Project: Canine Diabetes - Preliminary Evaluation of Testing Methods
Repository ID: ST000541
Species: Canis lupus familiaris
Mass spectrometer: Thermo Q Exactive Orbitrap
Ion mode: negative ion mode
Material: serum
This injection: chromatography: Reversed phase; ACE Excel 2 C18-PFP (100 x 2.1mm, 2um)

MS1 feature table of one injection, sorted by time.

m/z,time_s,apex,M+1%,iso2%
428.0848,653,1.5e5,-,-
376.0694,653,1.3e5,-,-
551.2557,653,1.1e5,31,-
333.1449,653,7.9e4,-,-
314.1840,653,7.7e4,-,-
461.2868,653,4.1e5,24,-
276.1449,653,3.8e5,16,-
328.1157,653,1.0e5,-,-
545.2387,653,8.4e4,-,-
156.2699,653,7.6e4,-,-
290.0951,653,2.2e5,-,-
157.0639,653,1.8e5,-,-
84.0811,653,1.3e5,-,-
259.0641,653,1.1e5,-,-
117.0203,653,8.3e4,-,-
315.1174,653,3.9e5,-,-
361.1009,653,9.2e4,-,-
350.0688,653,7.6e4,-,-
434.1012,653,7.5e4,-,-
356.0859,653,7.4e4,-,-
375.1842,654,1.4e5,22,-
187.1339,655,1.7e5,10,-
289.1056,656,5.1e5,15,-
131.0361,656,2.2e5,-,-
309.1706,656,9.2e4,23,-
351.0759,656,8.8e4,11,-
197.9631,657,9.8e4,-,-
166.0872,657,2.7e5,10,-
556.3252,657,6.0e5,26,7
397.2204,657,4.4e5,22,3
365.2097,657,1.9e5,19,35
459.1913,657,7.5e4,20,-
129.9758,657,1.8e5,-,-
341.1424,659,1.4e5,22,-
229.1443,659,3.6e5,12,-
88.9877,660,4.6e5,-,-
88.0036,660,1.1e5,-,-
241.1444,661,1.2e5,14,-
229.1443,664,1.2e5,-,-
450.2789,664,9.4e4,21,-
215.0326,664,7.7e4,-,-
397.2205,664,4.2e5,22,3
365.2098,664,2.1e5,22,32
439.2468,665,1.3e5,26,36
449.2756,666,3.9e5,-,-
239.1288,667,2.9e5,14,-
180.0793,667,1.2e5,-,-
195.1389,667,9.2e4,13,-
179.0712,667,1.6e5,-,-
251.1286,667,8.4e4,17,-
307.1299,668,3.0e5,16,-
190.0509,669,1.2e5,-,-
239.0595,669,2.0e5,-,-
288.1451,671,3.3e5,14,-
214.0721,671,1.6e5,11,-
211.1339,672,7.9e4,14,-
237.0743,673,1.2e5,9,-
125.0972,673,8.9e4,-,-
185.1182,673,7.3e4,15,-
243.1023,674,1.5e5,18,-
327.0510,676,9.9e4,21,-
227.1288,677,5.0e5,12,-
251.1287,677,1.2e5,17,-
288.1452,678,2.9e5,15,-
171.0665,678,1.4e5,8,-
214.0721,678,2.1e5,8,-
253.1444,679,1.1e5,19,-
187.1339,679,1.6e5,9,-
190.9479,680,7.8e4,-,-
188.9515,680,1.2e5,-,-
275.0594,680,4.9e5,14,-
290.1972,680,1.5e5,-,-
180.8996,681,1.1e5,-,-
197.0217,681,1.0e5,-,-
221.0818,681,8.8e4,13,-
258.9156,682,8.0e4,-,-
88.9876,682,2.5e5,-,-
146.9660,683,1.2e5,-,-
119.9470,683,1.4e5,-,-
245.1182,684,1.3e5,16,-
172.8675,684,7.4e4,-,-
462.0693,685,1.2e5,-,-
401.1017,685,8.6e4,-,-
221.0821,685,3.4e5,16,-
468.0850,685,7.3e4,-,-
162.8391,685,3.7e5,-,-
164.8359,685,1.3e5,-,-
400.0986,685,4.4e5,-,-
179.0561,685,3.9e5,-,-
349.1019,685,2.6e5,-,-
619.2235,685,1.6e5,31,-
366.0498,685,1.1e5,-,-
300.1005,685,6.5e5,22,32
394.0818,685,6.0e5,18,-
91.0547,685,4.7e5,-,-
410.0538,685,1.6e5,25,31
838.3521,685,1.6e5,52,-
613.2074,685,1.6e5,29,-
391.9930,685,1.4e5,-,-
360.1114,685,1.3e5,-,-
